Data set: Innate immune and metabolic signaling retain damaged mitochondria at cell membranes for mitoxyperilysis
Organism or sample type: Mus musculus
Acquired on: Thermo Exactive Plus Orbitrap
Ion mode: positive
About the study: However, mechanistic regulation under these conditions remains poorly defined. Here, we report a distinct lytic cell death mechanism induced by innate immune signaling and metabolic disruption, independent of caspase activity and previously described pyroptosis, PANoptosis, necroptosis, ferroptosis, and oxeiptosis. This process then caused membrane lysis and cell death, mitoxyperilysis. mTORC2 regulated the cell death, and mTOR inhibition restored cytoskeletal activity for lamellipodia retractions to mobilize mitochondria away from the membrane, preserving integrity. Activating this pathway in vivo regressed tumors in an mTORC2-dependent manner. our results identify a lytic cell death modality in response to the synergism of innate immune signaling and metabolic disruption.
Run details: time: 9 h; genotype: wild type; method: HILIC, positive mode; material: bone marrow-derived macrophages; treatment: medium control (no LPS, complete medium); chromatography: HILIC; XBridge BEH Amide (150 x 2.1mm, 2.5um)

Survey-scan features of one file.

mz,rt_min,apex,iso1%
74.1134,3.84,9.0e5,-
179.1064,3.84,8.7e5,-
74.0797,3.84,8.1e5,-
237.1843,3.84,2.4e5,-
209.1532,3.84,2.3e5,-
231.1738,3.84,1.9e5,-
294.1901,3.88,1.6e6,-
250.1642,3.88,1.4e6,-
322.2213,3.88,1.4e6,-
322.1849,3.88,9.6e5,-
195.1377,3.88,7.1e5,-
299.1455,3.88,6.1e5,-
221.1167,3.88,6.0e5,-
369.3907,3.88,4.5e5,-
284.1847,3.88,4.0e5,-
314.2315,3.88,3.6e5,-
267.2311,3.88,2.9e5,-
272.1847,3.88,2.2e5,-
264.1797,3.91,1.1e6,-
236.1486,3.91,9.4e5,-
241.1040,3.91,7.9e5,-
425.7735,3.91,6.1e5,-
285.1662,3.91,3.5e5,-
114.0548,3.95,2.1e6,-
170.1173,3.95,2.0e6,-
308.2421,3.95,4.5e5,-
169.1220,3.95,4.3e5,-
149.1323,3.95,3.4e5,-
203.1427,3.95,2.2e5,-
185.1534,3.95,2.0e5,-
251.1271,3.99,1.8e6,-
133.0646,3.99,1.7e6,-
465.3424,3.99,9.8e5,-
217.1218,3.99,8.4e5,-
458.2525,3.99,7.2e5,-
123.1165,3.99,6.4e5,-
125.0957,3.99,4.4e5,-
290.2316,3.99,3.9e5,-
167.1428,3.99,3.8e5,-
253.1792,3.99,3.3e5,-
